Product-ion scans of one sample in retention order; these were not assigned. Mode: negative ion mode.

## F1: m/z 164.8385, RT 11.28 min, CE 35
MZ | Int.
164.836 | 100
149.009 | 1
121.028 | 8
82.040 | 1
75.008 | 3
61.987 | 2

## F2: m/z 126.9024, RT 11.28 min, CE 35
MZ | Int.
126.902 | 100
90.592 | 3
85.340 | 3
73.826 | 3
53.380 | 3
50.930 | 3

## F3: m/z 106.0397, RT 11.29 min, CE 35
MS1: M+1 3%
MZ | Int.
106.040 | 100
65.013 | 15
64.018 | 11
59.995 | 3

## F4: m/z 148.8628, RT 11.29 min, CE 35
MZ | Int.
148.863 | 100
121.028 | 1
106.040 | 1
74.993 | 2
73.014 | 1
71.029 | 1
65.013 | 1
62.032 | 1
59.060 | 1

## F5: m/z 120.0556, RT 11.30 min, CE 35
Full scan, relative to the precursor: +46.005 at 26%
MZ | Int.
120.056 | 100
79.029 | 6
66.953 | 3
65.013 | 7
61.987 | 89
59.962 | 4
59.001 | 4
58.951 | 3

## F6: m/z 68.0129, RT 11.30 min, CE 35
MZ | Int.
68.013 | 100
54.606 | 2
50.002 | 34

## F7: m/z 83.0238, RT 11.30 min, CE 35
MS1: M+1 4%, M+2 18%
MZ | Int.
83.024 | 100
82.960 | 4
82.953 | 13

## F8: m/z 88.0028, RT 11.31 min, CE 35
MZ | Int.
88.003 | 100
79.958 | 8
69.999 | 8
64.911 | 7

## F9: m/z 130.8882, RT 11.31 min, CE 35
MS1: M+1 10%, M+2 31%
MZ | Int.
130.888 | 100
89.013 | 1

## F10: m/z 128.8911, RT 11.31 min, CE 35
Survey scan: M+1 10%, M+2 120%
MZ | Int.
128.891 | 100
85.028 | 2

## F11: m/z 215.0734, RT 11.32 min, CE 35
MZ | Int.
215.074 | 100
188.879 | 16
149.116 | 13
147.100 | 8
144.008 | 7
144.000 | 5
142.996 | 3
93.053 | 3
66.965 | 23
65.957 | 12

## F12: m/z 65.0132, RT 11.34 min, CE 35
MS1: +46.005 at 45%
MZ | Int.
65.013 | 100
52.900 | 1

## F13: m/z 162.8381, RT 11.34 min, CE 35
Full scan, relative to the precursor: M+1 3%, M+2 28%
MZ | Int.
162.838 | 100
121.051 | 1

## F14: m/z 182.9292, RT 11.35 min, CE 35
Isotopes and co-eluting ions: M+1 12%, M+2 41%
MZ | Int.
182.929 | 49
61.987 | 100

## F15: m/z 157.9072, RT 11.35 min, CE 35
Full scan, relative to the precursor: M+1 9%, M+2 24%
MZ | Int.
157.907 | 69
92.049 | 7
61.987 | 100

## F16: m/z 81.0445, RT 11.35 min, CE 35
MZ | Int.
81.045 | 100
65.013 | 19
64.018 | 4

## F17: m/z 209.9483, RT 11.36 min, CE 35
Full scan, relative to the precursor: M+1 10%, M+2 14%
MZ | Int.
209.949 | 57
61.987 | 100

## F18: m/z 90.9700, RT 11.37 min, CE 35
MZ | Int.
90.970 | 100
75.961 | 1
74.989 | 9
71.986 | 1
69.989 | 1
59.966 | 1
50.002 | 2

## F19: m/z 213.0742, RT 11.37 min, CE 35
MZ | Int.
213.078 | 100
149.116 | 12
147.100 | 8
142.004 | 5
141.001 | 3
136.043 | 3
93.053 | 4
92.049 | 3
64.969 | 21
63.961 | 10

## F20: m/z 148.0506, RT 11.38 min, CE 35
MZ | Int.
148.051 | 30
146.097 | 27
126.942 | 6
121.040 | 7
118.078 | 6
96.069 | 6
92.049 | 22
90.932 | 6
74.993 | 100
65.013 | 8

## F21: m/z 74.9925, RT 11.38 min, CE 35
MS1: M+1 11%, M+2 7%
MZ | Int.
74.993 | 100
72.992 | 1
59.966 | 1

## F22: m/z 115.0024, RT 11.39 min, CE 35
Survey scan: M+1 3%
MZ | Int.
115.002 | 8
74.993 | 5
71.049 | 4
71.013 | 100

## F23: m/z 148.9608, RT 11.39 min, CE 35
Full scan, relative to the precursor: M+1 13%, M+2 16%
MZ | Int.
148.961 | 100
121.028 | 2
106.040 | 2
90.932 | 4
74.993 | 57

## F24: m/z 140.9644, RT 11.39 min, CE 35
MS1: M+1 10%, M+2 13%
MZ | Int.
74.993 | 100
63.961 | 6

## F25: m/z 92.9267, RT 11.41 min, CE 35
MZ | Int.
92.928 | 100
90.970 | 8
88.929 | 4
86.076 | 4
74.990 | 10
73.010 | 22
65.997 | 6
65.038 | 6
65.013 | 18
53.002 | 4

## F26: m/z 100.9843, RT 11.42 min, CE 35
MZ | Int.
74.993 | 100
60.992 | 10
58.029 | 17
56.995 | 39

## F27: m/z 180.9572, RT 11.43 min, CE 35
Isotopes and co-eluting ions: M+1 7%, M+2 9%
MZ | Int.
180.958 | 4
158.975 | 16
140.965 | 44
74.993 | 100

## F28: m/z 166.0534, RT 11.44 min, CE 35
MZ | Int.
166.053 | 100
122.032 | 4
80.964 | 4
80.916 | 2
79.956 | 49

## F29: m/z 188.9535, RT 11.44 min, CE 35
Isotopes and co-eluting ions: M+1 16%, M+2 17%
MZ | Int.
188.954 | 13
174.940 | 9
149.962 | 3
148.961 | 100
132.983 | 4
90.970 | 5
74.993 | 17
56.995 | 11

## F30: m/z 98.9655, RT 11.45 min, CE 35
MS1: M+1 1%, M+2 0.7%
MZ | Int.
77.099 | 99
59.068 | 100

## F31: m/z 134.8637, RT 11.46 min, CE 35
MZ | Int.
134.981 | 4
134.959 | 2
134.893 | 3
134.864 | 100

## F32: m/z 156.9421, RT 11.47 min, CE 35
MZ | Int.
156.942 | 7
130.040 | 4
93.053 | 11
90.970 | 100
74.993 | 6

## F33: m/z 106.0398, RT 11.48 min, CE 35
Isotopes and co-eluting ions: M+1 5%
MZ | Int.
106.040 | 100
87.023 | 1
80.108 | 1
74.935 | 1
65.013 | 13
64.018 | 9
59.995 | 3

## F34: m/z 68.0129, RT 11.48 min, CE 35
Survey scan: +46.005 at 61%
MZ | Int.
68.013 | 100
65.997 | 4
63.393 | 1
60.682 | 1
50.431 | 1
50.002 | 31

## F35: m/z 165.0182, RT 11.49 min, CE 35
MZ | Int.
165.019 | 16
149.009 | 13
121.028 | 100
90.970 | 61
90.933 | 6
82.040 | 8
79.956 | 8
75.008 | 27
61.987 | 3

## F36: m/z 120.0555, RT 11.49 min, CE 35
MZ | Int.
120.056 | 100
102.037 | 3
94.992 | 3
94.063 | 3
93.987 | 3
79.029 | 6
75.881 | 2
65.013 | 4
61.987 | 71
58.912 | 2

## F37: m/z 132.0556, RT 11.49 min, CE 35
MZ | Int.
132.056 | 73
105.045 | 31
93.000 | 6
91.029 | 100
81.044 | 13
74.993 | 8
67.029 | 58
65.013 | 13
64.018 | 9
50.002 | 6

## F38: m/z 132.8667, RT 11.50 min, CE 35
MZ | Int.
132.867 | 100
106.040 | 1
93.000 | 3
91.029 | 1
74.993 | 2
74.989 | 1
65.013 | 1

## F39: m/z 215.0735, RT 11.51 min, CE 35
MZ | Int.
215.073 | 100
192.951 | 6
188.954 | 5
174.940 | 10
149.115 | 12
148.961 | 40
147.100 | 8
144.008 | 5
66.965 | 20
65.957 | 10

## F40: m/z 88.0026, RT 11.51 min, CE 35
MZ | Int.
88.003 | 100
83.159 | 10
81.424 | 9
80.538 | 10
73.549 | 10
72.599 | 10
70.907 | 9
66.698 | 10

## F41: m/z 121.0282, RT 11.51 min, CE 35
MZ | Int.
121.028 | 100
113.039 | 11
94.992 | 24
94.040 | 10
93.033 | 37
76.038 | 15
73.070 | 10
65.997 | 24
61.987 | 31

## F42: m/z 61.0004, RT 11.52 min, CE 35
MZ | Int.
60.992 | 100

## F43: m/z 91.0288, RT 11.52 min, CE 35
MZ | Int.
91.029 | 100
75.961 | 4
74.990 | 60
64.018 | 4
59.966 | 7
50.002 | 22

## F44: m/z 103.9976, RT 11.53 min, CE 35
MZ | Int.
101.365 | 22
96.666 | 19
82.524 | 18
80.199 | 25
79.444 | 19
77.273 | 20
72.561 | 18
60.008 | 100
59.013 | 20
55.445 | 20

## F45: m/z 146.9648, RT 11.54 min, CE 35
MZ | Int.
105.045 | 4
87.008 | 3
61.987 | 100

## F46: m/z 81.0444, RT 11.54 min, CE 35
MZ | Int.
81.045 | 100
65.013 | 20
64.018 | 4

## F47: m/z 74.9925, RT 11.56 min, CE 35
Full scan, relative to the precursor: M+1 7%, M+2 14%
MZ | Int.
74.993 | 100
59.966 | 1

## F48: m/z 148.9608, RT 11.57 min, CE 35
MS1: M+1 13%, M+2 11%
MZ | Int.
148.961 | 100
106.040 | 2
90.932 | 3
74.993 | 60

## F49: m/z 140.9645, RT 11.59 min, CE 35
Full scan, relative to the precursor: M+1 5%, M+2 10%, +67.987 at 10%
MZ | Int.
74.993 | 100
63.961 | 5

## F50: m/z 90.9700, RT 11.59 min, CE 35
MZ | Int.
90.970 | 100
74.990 | 9
64.018 | 1
59.966 | 1
50.002 | 3

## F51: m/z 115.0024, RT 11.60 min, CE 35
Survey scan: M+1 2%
MZ | Int.
115.002 | 8
74.992 | 7
73.039 | 3
71.049 | 3
71.013 | 100

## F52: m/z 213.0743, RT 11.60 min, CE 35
MZ | Int.
213.078 | 100
149.116 | 12
147.100 | 7
142.004 | 4
141.001 | 4
136.043 | 2
93.053 | 4
92.049 | 3
64.969 | 20
63.961 | 10

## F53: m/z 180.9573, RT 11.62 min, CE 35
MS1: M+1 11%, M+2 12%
MZ | Int.
180.957 | 4
158.975 | 19
140.965 | 44
74.993 | 100

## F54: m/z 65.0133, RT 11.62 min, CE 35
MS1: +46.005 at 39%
MZ | Int.
65.013 | 100
64.988 | 1
64.969 | 2
64.094 | 1
64.050 | 1
64.005 | 4
63.961 | 1

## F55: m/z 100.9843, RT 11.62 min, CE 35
MZ | Int.
74.993 | 100
72.914 | 8
72.101 | 7
60.992 | 19
58.029 | 26
56.995 | 37

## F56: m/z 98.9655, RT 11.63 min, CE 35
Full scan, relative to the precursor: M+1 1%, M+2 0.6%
MZ | Int.
79.880 | 77
70.057 | 73
70.054 | 65
69.982 | 72
60.992 | 100
53.015 | 75

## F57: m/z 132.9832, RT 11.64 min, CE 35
MZ | Int.
132.983 | 100
93.000 | 16
74.993 | 8
74.990 | 3
65.013 | 3

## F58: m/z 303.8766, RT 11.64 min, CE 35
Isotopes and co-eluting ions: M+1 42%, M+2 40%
MZ | Int.
303.876 | 51
290.886 | 100
277.896 | 34
271.759 | 18
220.251 | 53
156.120 | 14
148.929 | 15
97.871 | 17
74.993 | 20
52.052 | 13

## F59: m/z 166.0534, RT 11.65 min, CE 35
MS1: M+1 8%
MZ | Int.
166.053 | 100
124.050 | 2
122.032 | 9
121.028 | 2
80.964 | 4
80.915 | 2
79.956 | 49

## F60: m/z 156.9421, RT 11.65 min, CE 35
MZ | Int.
156.942 | 6
93.053 | 10
90.970 | 100
74.993 | 6

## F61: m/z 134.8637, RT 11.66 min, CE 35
MZ | Int.
135.044 | 1
134.981 | 6
134.959 | 2
134.894 | 4
134.864 | 100

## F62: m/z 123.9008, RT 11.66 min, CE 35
MZ | Int.
123.901 | 100
82.040 | 3
82.029 | 2
79.956 | 38
75.963 | 2
61.987 | 3
53.897 | 1

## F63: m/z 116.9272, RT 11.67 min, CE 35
MZ | Int.
116.927 | 100
99.925 | 22
99.008 | 2
90.970 | 2
90.008 | 4
73.028 | 26
64.076 | 1

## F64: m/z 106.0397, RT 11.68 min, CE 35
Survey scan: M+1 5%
MZ | Int.
106.040 | 100
103.919 | 1
87.924 | 1
79.029 | 1
65.013 | 16
64.018 | 10
59.995 | 3

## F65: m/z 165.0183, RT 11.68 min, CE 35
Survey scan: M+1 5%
MZ | Int.
165.019 | 11
149.009 | 5
121.028 | 100
90.970 | 26
82.040 | 3
75.008 | 5

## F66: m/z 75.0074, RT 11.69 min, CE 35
MZ | Int.
59.966 | 100

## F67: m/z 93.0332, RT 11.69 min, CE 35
MZ | Int.
93.033 | 100
90.970 | 2
74.989 | 2
73.010 | 7
65.997 | 2
65.038 | 2
65.013 | 5
58.963 | 1

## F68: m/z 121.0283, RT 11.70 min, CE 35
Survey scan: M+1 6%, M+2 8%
MZ | Int.
121.028 | 100
94.992 | 18
94.028 | 6
93.033 | 23
65.997 | 18
61.987 | 15
57.960 | 7
55.053 | 7
51.979 | 6

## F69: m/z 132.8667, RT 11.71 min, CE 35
MZ | Int.
132.867 | 100
106.040 | 1
103.919 | 1
93.000 | 5
92.032 | 1
91.029 | 1
82.040 | 1
74.993 | 3
74.990 | 1
65.013 | 2

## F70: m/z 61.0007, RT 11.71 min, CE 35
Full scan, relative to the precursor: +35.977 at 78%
MZ | Int.
60.992 | 100

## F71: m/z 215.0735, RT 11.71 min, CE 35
MZ | Int.
215.073 | 100
192.951 | 7
188.954 | 5
174.940 | 11
149.115 | 13
148.961 | 44
147.100 | 9
144.008 | 5
66.965 | 23
65.957 | 12

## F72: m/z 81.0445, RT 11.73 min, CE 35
MZ | Int.
81.045 | 100
65.013 | 15
64.018 | 6

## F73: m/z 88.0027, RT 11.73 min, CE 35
MZ | Int.
88.003 | 100
80.020 | 15
79.302 | 15
75.350 | 16
73.633 | 17
72.642 | 15
69.560 | 17
57.588 | 16
56.558 | 16
54.128 | 17

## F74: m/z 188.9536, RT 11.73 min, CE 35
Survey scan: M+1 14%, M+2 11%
MZ | Int.
188.954 | 13
174.940 | 9
148.961 | 100
147.066 | 3
132.983 | 4
106.040 | 4
90.970 | 6
74.993 | 17
56.995 | 9

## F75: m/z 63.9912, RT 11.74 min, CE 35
MZ | Int.
63.999 | 14
63.991 | 100
63.961 | 2

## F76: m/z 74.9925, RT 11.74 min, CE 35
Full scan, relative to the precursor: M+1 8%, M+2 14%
MZ | Int.
74.993 | 100
59.966 | 1

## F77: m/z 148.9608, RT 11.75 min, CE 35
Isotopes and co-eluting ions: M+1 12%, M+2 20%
MZ | Int.
148.961 | 100
106.040 | 2
90.932 | 4
74.993 | 62

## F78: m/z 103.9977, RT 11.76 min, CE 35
MZ | Int.
100.059 | 18
98.975 | 18
76.099 | 17
66.950 | 23
60.008 | 100
52.000 | 16

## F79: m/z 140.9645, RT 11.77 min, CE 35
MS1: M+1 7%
MZ | Int.
74.993 | 100
63.961 | 4

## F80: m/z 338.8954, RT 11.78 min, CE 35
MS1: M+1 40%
MZ | Int.
338.895 | 100
330.928 | 5
320.883 | 5
316.913 | 12
312.917 | 48
298.903 | 16
272.924 | 44
256.891 | 14
246.944 | 5
206.952 | 8

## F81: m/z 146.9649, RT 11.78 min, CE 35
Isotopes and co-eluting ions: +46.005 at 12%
MZ | Int.
105.044 | 5
87.007 | 4
61.987 | 100

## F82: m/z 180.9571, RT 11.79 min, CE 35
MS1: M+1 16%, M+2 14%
MZ | Int.
180.957 | 4
158.975 | 14
140.965 | 45
74.993 | 100

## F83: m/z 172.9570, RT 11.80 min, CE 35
MZ | Int.
172.957 | 38
154.946 | 100
132.983 | 37
129.055 | 13
111.044 | 3
90.970 | 34
74.993 | 18
59.013 | 3

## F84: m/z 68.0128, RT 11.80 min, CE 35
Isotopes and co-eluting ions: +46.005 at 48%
MZ | Int.
68.013 | 100
65.997 | 2
65.163 | 1
57.330 | 1
56.851 | 1
50.002 | 36

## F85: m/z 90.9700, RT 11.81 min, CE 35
MZ | Int.
90.970 | 100
75.961 | 1
74.990 | 9
59.966 | 1
50.002 | 3

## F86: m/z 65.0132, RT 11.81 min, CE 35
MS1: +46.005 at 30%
MZ | Int.
65.013 | 100
64.969 | 2
64.005 | 1

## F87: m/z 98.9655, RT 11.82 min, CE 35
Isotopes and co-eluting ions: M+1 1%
MZ | Int.
89.941 | 77
72.912 | 87
60.992 | 100

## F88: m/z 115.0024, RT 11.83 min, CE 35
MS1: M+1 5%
MZ | Int.
115.002 | 8
74.993 | 20
73.039 | 6
71.049 | 7
71.013 | 100

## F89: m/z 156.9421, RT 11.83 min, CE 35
MZ | Int.
156.942 | 5
93.053 | 10
90.970 | 100
74.993 | 7

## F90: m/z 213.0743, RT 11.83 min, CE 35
MZ | Int.
213.078 | 100
149.115 | 12
147.100 | 7
142.004 | 5
141.001 | 4
136.043 | 2
93.053 | 4
92.049 | 3
64.969 | 21
63.961 | 10

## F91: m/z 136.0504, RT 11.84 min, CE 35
MZ | Int.
136.051 | 52
118.040 | 15
100.072 | 14
61.987 | 100
54.954 | 13

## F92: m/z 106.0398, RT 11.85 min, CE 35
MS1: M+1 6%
MZ | Int.
106.040 | 100
103.919 | 2
87.924 | 1
65.013 | 15
64.018 | 10
59.995 | 3

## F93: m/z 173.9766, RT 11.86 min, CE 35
MZ | Int.
173.977 | 100
156.943 | 14
155.946 | 81
148.961 | 73
134.981 | 12
133.984 | 94
132.056 | 14
90.970 | 16
75.993 | 21
74.993 | 36

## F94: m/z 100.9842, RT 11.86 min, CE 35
MZ | Int.
74.993 | 100
73.028 | 8
62.055 | 7
60.992 | 23
59.002 | 6
58.029 | 26
56.995 | 32

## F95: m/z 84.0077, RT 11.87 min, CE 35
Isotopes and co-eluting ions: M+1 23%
MZ | Int.
75.879 | 73
62.994 | 89
61.010 | 87
57.033 | 100
55.968 | 85

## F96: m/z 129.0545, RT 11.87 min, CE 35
MZ | Int.
103.919 | 100
99.016 | 98
94.958 | 75
88.875 | 83
85.028 | 99
80.906 | 82
52.932 | 91

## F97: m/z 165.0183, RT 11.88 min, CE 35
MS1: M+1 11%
MZ | Int.
165.019 | 11
149.009 | 3
121.028 | 100
90.970 | 22
82.040 | 3

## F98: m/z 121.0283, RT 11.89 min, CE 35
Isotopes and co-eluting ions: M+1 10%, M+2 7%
MZ | Int.
121.028 | 100
106.915 | 7
101.125 | 7
98.042 | 6
94.992 | 22
93.033 | 18
87.079 | 8
75.924 | 6
65.997 | 15
61.987 | 20

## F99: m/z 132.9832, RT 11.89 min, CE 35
MZ | Int.
132.983 | 100
106.040 | 4
103.919 | 2
93.000 | 15
91.029 | 2
74.993 | 8
74.990 | 4
65.013 | 3

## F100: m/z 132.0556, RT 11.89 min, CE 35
MZ | Int.
132.056 | 91
105.045 | 28
93.000 | 9
91.029 | 100
81.045 | 19
74.993 | 13
67.029 | 65
65.013 | 26
64.018 | 7

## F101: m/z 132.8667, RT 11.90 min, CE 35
MZ | Int.
132.867 | 100
115.021 | 1
106.040 | 1
103.919 | 1
93.000 | 5
92.032 | 1
91.029 | 1
74.993 | 3
74.990 | 1
65.013 | 1

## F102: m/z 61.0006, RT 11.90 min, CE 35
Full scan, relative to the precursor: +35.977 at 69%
MZ | Int.
60.992 | 100

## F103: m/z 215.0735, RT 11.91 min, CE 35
MZ | Int.
215.074 | 100
192.951 | 7
188.954 | 5
174.940 | 10
149.116 | 13
148.961 | 43
147.100 | 8
144.008 | 5
66.965 | 19
65.957 | 10

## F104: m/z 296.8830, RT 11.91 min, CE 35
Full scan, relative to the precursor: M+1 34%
MZ | Int.
296.881 | 20
283.897 | 7
258.923 | 18
256.890 | 100
232.944 | 12
230.910 | 21
214.933 | 27
190.918 | 17
188.954 | 11
74.993 | 7

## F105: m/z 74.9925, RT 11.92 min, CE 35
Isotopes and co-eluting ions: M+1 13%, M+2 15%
MZ | Int.
74.993 | 100
59.966 | 1

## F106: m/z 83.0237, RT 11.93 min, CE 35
MZ | Int.
83.024 | 100
65.013 | 1
64.075 | 1

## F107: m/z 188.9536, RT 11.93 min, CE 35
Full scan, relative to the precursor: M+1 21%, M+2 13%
MZ | Int.
188.954 | 11
174.940 | 9
148.961 | 100
132.983 | 4
90.970 | 6
74.993 | 15
56.995 | 10

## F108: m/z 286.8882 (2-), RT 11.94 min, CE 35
MZ | Int.
286.888 | 41
274.400 | 29
273.899 | 100
260.909 | 55
246.930 | 63
240.912 | 23
224.947 | 29
206.937 | 20
180.957 | 21
74.993 | 38

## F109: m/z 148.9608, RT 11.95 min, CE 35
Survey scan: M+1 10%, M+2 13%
MZ | Int.
148.961 | 100
90.932 | 3
74.993 | 58

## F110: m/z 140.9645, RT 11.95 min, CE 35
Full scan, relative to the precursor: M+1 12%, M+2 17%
MZ | Int.
74.993 | 100
63.961 | 4

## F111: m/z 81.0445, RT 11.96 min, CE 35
MZ | Int.
81.045 | 100
65.013 | 18
64.018 | 5

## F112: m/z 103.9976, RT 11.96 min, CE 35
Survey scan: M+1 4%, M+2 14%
MZ | Int.
72.823 | 14
72.769 | 16
72.736 | 16
69.794 | 16
69.697 | 13
61.576 | 14
60.008 | 100

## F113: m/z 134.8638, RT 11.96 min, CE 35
MZ | Int.
134.864 | 100
90.932 | 1

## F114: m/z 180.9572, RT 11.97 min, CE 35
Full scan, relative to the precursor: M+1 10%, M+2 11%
MZ | Int.
180.957 | 4
158.975 | 16
140.965 | 44
74.993 | 100

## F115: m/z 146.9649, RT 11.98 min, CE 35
MZ | Int.
105.045 | 5
87.008 | 5
85.028 | 4
61.987 | 100

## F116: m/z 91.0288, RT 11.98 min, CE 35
MZ | Int.
91.029 | 100
74.990 | 65
66.982 | 4
65.013 | 5
59.966 | 5
50.002 | 21

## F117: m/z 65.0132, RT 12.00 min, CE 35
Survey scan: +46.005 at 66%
MZ | Int.
65.013 | 100
64.969 | 3
64.005 | 2
63.935 | 1

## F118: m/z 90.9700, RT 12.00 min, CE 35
MZ | Int.
90.970 | 100
74.990 | 11
64.018 | 1
61.903 | 1
50.002 | 5

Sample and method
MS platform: Q Exactive
Sample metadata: method: HILIC negative mode DDA; run type: blank
Title: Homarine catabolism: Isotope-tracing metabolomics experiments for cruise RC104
